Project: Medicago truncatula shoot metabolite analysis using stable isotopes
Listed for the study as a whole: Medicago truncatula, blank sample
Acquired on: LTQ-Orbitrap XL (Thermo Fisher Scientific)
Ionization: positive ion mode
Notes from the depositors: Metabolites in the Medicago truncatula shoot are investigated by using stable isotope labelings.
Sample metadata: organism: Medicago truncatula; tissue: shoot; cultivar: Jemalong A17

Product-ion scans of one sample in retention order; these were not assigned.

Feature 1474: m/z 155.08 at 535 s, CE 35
[108.02, 360],[137.28, 133],[138.01, 1000]

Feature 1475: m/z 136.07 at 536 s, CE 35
[89.03, 1000],[90.03, 319],[117.89, 93],[119.01, 163]

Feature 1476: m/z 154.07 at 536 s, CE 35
[107.02, 302],[108.02, 61],[136.02, 89],[137.04, 1000]

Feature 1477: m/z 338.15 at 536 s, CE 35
[152.02, 69],[170.04, 60],[320.24, 1000]

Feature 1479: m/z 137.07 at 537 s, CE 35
[80.98, 36],[89.00, 340],[89.99, 1000],[91.04, 79],[109.07, 54],[118.13, 41],[119.01, 153],[120.03, 92]

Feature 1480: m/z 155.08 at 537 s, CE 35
[108.02, 327],[137.06, 102],[138.04, 1000]

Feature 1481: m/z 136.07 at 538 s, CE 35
[89.00, 1000],[90.01, 315],[108.07, 43],[117.90, 115],[119.01, 164]

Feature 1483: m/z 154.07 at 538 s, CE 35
[107.01, 303],[108.02, 70],[135.96, 116],[137.02, 1000]

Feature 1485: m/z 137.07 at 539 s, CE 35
[80.99, 33],[89.04, 324],[89.98, 1000],[91.02, 91],[95.13, 36],[109.03, 35],[117.85, 56],[118.96, 165],[120.05, 79]

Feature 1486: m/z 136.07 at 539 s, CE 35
[88.99, 1000],[90.04, 324],[117.90, 104],[118.99, 148]

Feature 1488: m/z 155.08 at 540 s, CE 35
[108.05, 344],[137.01, 110],[138.01, 1000]

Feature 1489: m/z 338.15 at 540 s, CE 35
[152.14, 69],[170.19, 73],[320.22, 1000]

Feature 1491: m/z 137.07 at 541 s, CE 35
[81.03, 43],[89.02, 366],[90.01, 1000],[91.06, 82],[95.00, 47],[107.94, 32],[108.99, 37],[117.90, 58],[118.95, 155],[120.04, 91]

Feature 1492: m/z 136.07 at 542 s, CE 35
[88.95, 1000],[90.01, 340],[108.03, 30],[117.91, 110],[118.99, 175]

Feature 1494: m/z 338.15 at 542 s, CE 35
[152.06, 69],[170.08, 63],[320.25, 1000]

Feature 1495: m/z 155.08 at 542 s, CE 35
[108.03, 316],[137.00, 126],[138.05, 1000]

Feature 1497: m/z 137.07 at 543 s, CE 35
[81.07, 44],[89.02, 359],[89.98, 1000],[91.00, 83],[95.05, 45],[109.09, 36],[118.15, 57],[119.01, 162],[120.09, 121]

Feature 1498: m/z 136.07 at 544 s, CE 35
[88.98, 1000],[89.97, 325],[108.09, 33],[117.98, 105],[119.02, 158]

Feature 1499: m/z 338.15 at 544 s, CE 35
[152.07, 70],[170.07, 62],[302.84, 49],[320.26, 1000]

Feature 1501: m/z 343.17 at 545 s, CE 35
[159.12, 52],[177.08, 47],[178.16, 30],[299.05, 36],[326.17, 73],[327.23, 1000]

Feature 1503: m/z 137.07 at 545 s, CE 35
[80.99, 43],[89.04, 319],[90.02, 1000],[91.08, 77],[95.11, 35],[107.92, 31],[108.98, 34],[118.04, 45],[118.96, 154],[120.07, 78]

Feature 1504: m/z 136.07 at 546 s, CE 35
[88.96, 1000],[90.03, 343],[117.95, 120],[119.03, 158]

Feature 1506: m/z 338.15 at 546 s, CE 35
[152.11, 66],[170.07, 76],[302.90, 93],[320.25, 1000]

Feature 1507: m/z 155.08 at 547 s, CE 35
[108.07, 337],[109.11, 37],[127.05, 31],[137.00, 156],[138.00, 1000]

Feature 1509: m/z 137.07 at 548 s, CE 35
[81.04, 49],[88.98, 325],[89.98, 1000],[91.01, 68],[95.04, 57],[108.02, 31],[108.97, 31],[118.06, 51],[118.99, 164],[120.04, 85]

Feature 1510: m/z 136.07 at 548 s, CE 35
[89.02, 1000],[90.04, 317],[117.92, 122],[119.04, 189]

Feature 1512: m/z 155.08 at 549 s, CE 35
[108.02, 333],[109.03, 31],[110.94, 36],[127.12, 34],[137.00, 162],[138.01, 1000]

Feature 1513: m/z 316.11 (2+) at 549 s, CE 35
[134.08, 431],[135.03, 489],[183.09, 154],[248.98, 202],[277.41, 266],[283.57, 231],[284.28, 284],[307.38, 1000],[363.17, 414],[364.14, 601],[365.21, 312],[496.30, 145],[497.23, 353],[498.28, 246]

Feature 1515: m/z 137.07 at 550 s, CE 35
[81.08, 42],[88.98, 315],[89.99, 1000],[91.08, 68],[95.00, 39],[118.02, 45],[118.98, 141],[120.07, 85]

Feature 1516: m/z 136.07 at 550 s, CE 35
[89.01, 1000],[90.00, 330],[108.01, 32],[117.96, 104],[119.03, 167]

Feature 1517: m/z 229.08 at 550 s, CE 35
[118.11, 96],[142.15, 125],[176.17, 124],[183.05, 35],[193.87, 1000],[211.04, 211],[211.99, 188]

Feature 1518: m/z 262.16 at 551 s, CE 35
[157.14, 33],[158.14, 30],[161.18, 33],[217.09, 35],[226.88, 37],[244.54, 493],[245.19, 1000],[247.28, 45],[262.18, 35]

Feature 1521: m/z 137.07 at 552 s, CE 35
[81.04, 42],[89.05, 357],[90.02, 1000],[90.98, 82],[109.12, 37],[117.91, 61],[119.00, 149],[120.10, 90]

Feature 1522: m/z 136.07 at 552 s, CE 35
[88.95, 1000],[90.07, 345],[117.97, 121],[118.97, 182]

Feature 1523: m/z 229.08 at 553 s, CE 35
[118.06, 78],[142.19, 127],[175.97, 105],[183.12, 54],[188.01, 60],[193.89, 1000],[201.15, 44],[211.08, 254],[211.95, 198]

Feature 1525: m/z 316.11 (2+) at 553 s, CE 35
[134.11, 447],[135.14, 511],[183.07, 147],[248.98, 198],[277.43, 346],[283.61, 277],[284.38, 342],[307.38, 1000],[363.27, 348],[364.23, 569],[365.22, 294],[496.31, 234],[497.23, 333],[498.18, 292]

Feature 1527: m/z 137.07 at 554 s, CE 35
[80.99, 38],[88.99, 319],[90.01, 1000],[91.08, 73],[95.11, 52],[109.01, 34],[118.00, 41],[118.96, 154],[120.08, 95]

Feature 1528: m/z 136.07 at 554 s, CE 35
[89.02, 1000],[89.98, 376],[117.96, 134],[119.05, 178]

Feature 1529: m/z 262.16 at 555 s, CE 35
[157.12, 48],[158.19, 55],[161.15, 40],[217.26, 32],[244.54, 448],[245.20, 1000],[247.26, 61],[262.26, 53]

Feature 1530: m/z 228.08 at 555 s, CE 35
[117.15, 58],[118.12, 35],[175.07, 109],[181.11, 32],[182.12, 38],[183.10, 43],[186.94, 337],[192.86, 1000],[199.99, 33],[209.17, 66],[210.13, 312],[211.12, 262],[213.34, 32],[228.14, 52]

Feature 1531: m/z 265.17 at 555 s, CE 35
[121.98, 739],[144.01, 362],[149.20, 362],[160.13, 162],[161.09, 113],[162.26, 68],[219.01, 57],[223.18, 52],[224.10, 44],[234.14, 72],[236.32, 54],[237.22, 60],[247.34, 653],[248.06, 1000]

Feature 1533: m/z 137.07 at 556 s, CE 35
[80.97, 44],[89.05, 304],[89.97, 1000],[90.99, 76],[94.97, 44],[109.04, 31],[117.94, 39],[118.97, 150],[120.11, 90]

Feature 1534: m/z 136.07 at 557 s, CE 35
[88.98, 1000],[90.09, 347],[108.10, 37],[117.93, 107],[119.00, 174]

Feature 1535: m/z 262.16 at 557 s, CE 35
[157.09, 58],[158.14, 66],[159.12, 40],[161.24, 57],[217.16, 34],[244.44, 352],[245.14, 1000],[247.24, 37],[262.24, 48]

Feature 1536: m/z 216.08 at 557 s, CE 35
[181.07, 82],[192.45, 37],[198.93, 1000]

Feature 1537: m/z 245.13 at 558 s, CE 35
[133.12, 125],[151.19, 235],[165.93, 176],[167.00, 74],[167.92, 107],[169.01, 1000],[199.13, 123],[203.11, 96],[203.98, 349],[209.10, 171],[221.72, 93],[227.03, 794],[228.13, 180],[231.07, 74]

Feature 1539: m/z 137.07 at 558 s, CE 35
[81.12, 44],[89.00, 323],[89.98, 1000],[91.09, 61],[95.05, 38],[118.20, 50],[118.98, 120],[119.96, 95]

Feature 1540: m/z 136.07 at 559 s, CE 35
[88.99, 1000],[90.02, 355],[108.03, 30],[117.94, 133],[119.00, 191]

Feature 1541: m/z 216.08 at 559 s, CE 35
[181.09, 75],[192.43, 45],[198.98, 1000]

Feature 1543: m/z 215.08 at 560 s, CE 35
[179.99, 88],[197.92, 1000]

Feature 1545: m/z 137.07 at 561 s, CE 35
[81.08, 45],[89.03, 299],[89.98, 1000],[91.05, 63],[95.07, 42],[109.03, 32],[117.89, 44],[119.00, 154],[120.03, 91],[128.75, 39]

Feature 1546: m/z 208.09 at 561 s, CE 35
[74.05, 392],[102.07, 237],[118.10, 48],[120.02, 304],[145.17, 31],[146.06, 910],[161.90, 458],[163.17, 64],[167.10, 131],[184.87, 68],[189.25, 37],[190.17, 145],[191.09, 1000]

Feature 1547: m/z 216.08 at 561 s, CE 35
[181.17, 76],[192.40, 49],[198.98, 1000]

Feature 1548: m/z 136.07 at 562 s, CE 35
[88.97, 1000],[89.99, 364],[117.99, 106],[119.03, 210]

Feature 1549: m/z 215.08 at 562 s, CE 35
[180.01, 81],[197.92, 1000]

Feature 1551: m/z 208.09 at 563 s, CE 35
[73.97, 511],[101.99, 299],[118.01, 59],[120.04, 408],[145.08, 262],[146.06, 1000],[147.23, 91],[160.97, 256],[162.04, 421],[163.20, 88],[167.09, 63],[189.96, 515],[191.05, 995],[192.06, 70]

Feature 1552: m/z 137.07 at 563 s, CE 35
[90.02, 1000],[94.96, 36],[118.89, 62],[120.03, 73]

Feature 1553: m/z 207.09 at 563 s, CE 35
[74.03, 391],[102.09, 220],[118.06, 49],[120.10, 280],[145.06, 642],[146.11, 330],[160.13, 55],[161.07, 474],[162.12, 65],[165.15, 68],[178.06, 52],[179.13, 38],[189.10, 126],[190.07, 1000]

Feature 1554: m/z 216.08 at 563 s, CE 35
[181.09, 75],[192.39, 51],[198.92, 1000]

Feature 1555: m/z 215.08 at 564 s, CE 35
[180.05, 92],[197.33, 97],[197.97, 1000]

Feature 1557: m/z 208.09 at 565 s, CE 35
[74.05, 625],[101.94, 336],[118.01, 64],[120.09, 429],[145.11, 299],[146.20, 1000],[147.13, 53],[161.06, 242],[162.06, 447],[163.19, 71],[189.40, 51],[190.12, 479],[191.05, 900],[192.11, 88]

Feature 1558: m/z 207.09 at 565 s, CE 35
[74.03, 414],[102.07, 238],[118.00, 42],[120.06, 352],[145.09, 601],[146.12, 324],[160.43, 75],[161.07, 425],[162.19, 56],[165.07, 50],[189.10, 96],[190.11, 1000]

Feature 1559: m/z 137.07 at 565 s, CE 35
[90.04, 1000],[95.02, 36],[118.92, 58],[120.05, 74]

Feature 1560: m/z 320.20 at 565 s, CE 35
[107.08, 1000],[137.13, 113],[256.99, 211],[261.24, 114],[266.71, 160],[273.44, 148],[274.51, 572],[275.15, 678],[278.22, 108],[290.21, 135],[291.29, 106],[302.21, 663],[303.06, 811],[305.21, 151]

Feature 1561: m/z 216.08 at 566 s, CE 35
[180.96, 89],[192.40, 51],[198.95, 1000]

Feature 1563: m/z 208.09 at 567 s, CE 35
[71.97, 37],[73.98, 600],[102.08, 337],[118.12, 75],[120.00, 413],[145.13, 295],[146.06, 977],[147.25, 70],[160.99, 250],[162.01, 392],[163.19, 96],[190.08, 450],[191.13, 1000],[192.20, 54]

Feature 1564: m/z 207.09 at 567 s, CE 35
[74.04, 458],[102.09, 249],[117.97, 34],[120.09, 320],[145.09, 688],[146.08, 310],[160.99, 501],[162.17, 69],[165.06, 38],[189.00, 72],[190.07, 1000]

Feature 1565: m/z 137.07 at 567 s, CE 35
[90.05, 1000],[95.07, 32],[118.91, 59],[120.07, 62]

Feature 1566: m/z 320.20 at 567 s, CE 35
[107.07, 854],[136.13, 78],[239.99, 87],[257.26, 145],[264.13, 112],[274.06, 206],[275.00, 1000],[276.14, 109],[278.40, 144],[291.31, 84],[302.16, 375],[303.00, 574],[305.37, 102],[320.42, 202]

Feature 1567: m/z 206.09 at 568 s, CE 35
[72.00, 33],[73.97, 468],[102.13, 242],[118.05, 33],[120.09, 357],[144.07, 365],[145.11, 646],[159.97, 499],[161.12, 41],[162.17, 61],[165.09, 45],[182.89, 37],[188.33, 126],[189.11, 1000]

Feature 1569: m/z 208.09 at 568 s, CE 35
[74.01, 560],[101.99, 333],[118.08, 45],[120.10, 348],[145.07, 243],[146.17, 1000],[147.06, 79],[161.07, 208],[162.08, 391],[163.17, 51],[189.10, 31],[190.16, 427],[191.12, 789],[192.23, 48]

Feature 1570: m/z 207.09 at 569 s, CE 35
[74.00, 460],[102.01, 277],[118.05, 43],[120.02, 305],[145.07, 646],[146.08, 334],[161.00, 490],[162.16, 71],[189.39, 88],[190.08, 1000]

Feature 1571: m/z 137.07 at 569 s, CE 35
[89.97, 1000],[91.12, 33],[94.99, 32],[118.93, 61],[120.08, 77]

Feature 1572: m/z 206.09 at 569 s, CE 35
[74.03, 432],[102.00, 219],[118.07, 55],[120.09, 279],[144.02, 315],[145.04, 677],[159.31, 83],[159.96, 401],[161.05, 57],[162.04, 34],[164.99, 50],[189.02, 1000]

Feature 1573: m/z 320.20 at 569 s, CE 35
[107.08, 767],[108.05, 83],[230.01, 78],[249.40, 71],[257.02, 99],[264.31, 71],[266.51, 90],[274.34, 271],[275.16, 1000],[291.52, 96],[302.07, 454],[303.14, 377],[305.32, 82],[320.29, 72]

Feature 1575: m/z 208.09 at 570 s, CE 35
[72.05, 37],[73.97, 544],[102.03, 309],[117.95, 61],[120.04, 364],[145.06, 283],[146.06, 1000],[147.08, 52],[160.99, 206],[161.99, 443],[163.28, 60],[190.11, 439],[191.08, 846],[192.19, 51]

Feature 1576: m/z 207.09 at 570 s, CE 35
[72.00, 31],[74.03, 403],[101.98, 225],[118.15, 34],[120.01, 361],[145.07, 691],[146.11, 326],[160.97, 505],[162.18, 68],[190.03, 1000]

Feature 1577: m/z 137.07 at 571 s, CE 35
[89.98, 1000],[91.04, 36],[95.09, 37],[118.98, 61],[120.04, 71]

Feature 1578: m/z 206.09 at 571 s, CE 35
[72.04, 31],[73.96, 440],[102.03, 245],[120.10, 363],[144.07, 345],[145.06, 674],[159.94, 467],[161.03, 38],[162.07, 40],[165.07, 36],[176.86, 40],[188.02, 75],[189.18, 1000]

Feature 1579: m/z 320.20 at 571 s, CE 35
[106.99, 1000],[257.11, 155],[264.03, 135],[267.06, 102],[274.36, 465],[275.12, 879],[276.07, 105],[278.34, 106],[284.11, 182],[291.22, 110],[301.99, 580],[303.15, 370],[305.42, 180],[320.56, 147]

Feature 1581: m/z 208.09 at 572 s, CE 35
[71.92, 44],[73.98, 588],[101.99, 332],[118.00, 46],[119.98, 396],[145.09, 310],[146.08, 991],[147.10, 42],[161.07, 207],[162.05, 404],[163.04, 73],[190.05, 483],[191.12, 1000],[192.16, 46]

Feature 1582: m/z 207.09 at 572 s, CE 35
[74.02, 386],[102.01, 246],[118.04, 44],[120.03, 357],[145.08, 651],[146.09, 362],[161.04, 521],[162.12, 62],[190.11, 1000]

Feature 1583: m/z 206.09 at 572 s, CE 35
[73.95, 450],[102.11, 269],[118.10, 41],[120.05, 338],[144.05, 326],[145.11, 678],[160.04, 483],[188.05, 79],[189.05, 1000]

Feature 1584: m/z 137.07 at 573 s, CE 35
[89.95, 1000],[91.03, 36],[95.09, 48],[118.95, 61],[120.03, 66]

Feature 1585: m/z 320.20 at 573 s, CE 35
[107.06, 1000],[256.97, 117],[267.04, 91],[274.14, 283],[275.09, 979],[276.30, 88],[277.22, 91],[279.13, 91],[284.42, 127],[291.45, 106],[302.10, 590],[303.18, 332],[305.32, 79],[320.33, 110]

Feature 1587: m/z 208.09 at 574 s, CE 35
[72.12, 40],[73.94, 531],[102.06, 303],[118.09, 65],[120.07, 439],[145.10, 310],[146.09, 1000],[147.13, 58],[161.13, 295],[162.08, 399],[163.19, 32],[190.03, 507],[191.10, 958],[192.17, 52]

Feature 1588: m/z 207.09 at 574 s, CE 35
[73.98, 397],[102.08, 233],[118.09, 33],[120.02, 354],[145.04, 581],[146.03, 307],[160.97, 456],[162.13, 88],[190.03, 1000]

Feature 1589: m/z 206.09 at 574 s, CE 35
[73.98, 406],[102.01, 219],[118.13, 34],[120.03, 290],[144.03, 277],[145.05, 593],[159.95, 438],[162.17, 40],[165.07, 34],[188.00, 76],[189.11, 1000]

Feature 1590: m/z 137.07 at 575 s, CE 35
[81.04, 32],[89.99, 1000],[91.00, 32],[95.07, 41],[118.95, 53],[120.12, 71]

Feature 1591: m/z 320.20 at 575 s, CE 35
[107.13, 719],[137.07, 80],[232.14, 72],[257.06, 100],[260.42, 75],[269.53, 78],[274.05, 167],[275.03, 1000],[276.41, 95],[279.10, 73],[302.07, 473],[303.15, 246],[305.41, 182],[320.43, 111]

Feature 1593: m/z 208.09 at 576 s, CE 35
[71.96, 43],[73.98, 534],[102.04, 316],[118.10, 38],[120.05, 386],[145.09, 254],[146.08, 1000],[147.12, 39],[161.02, 190],[162.03, 468],[163.15, 58],[190.05, 383],[191.09, 861],[192.16, 44]
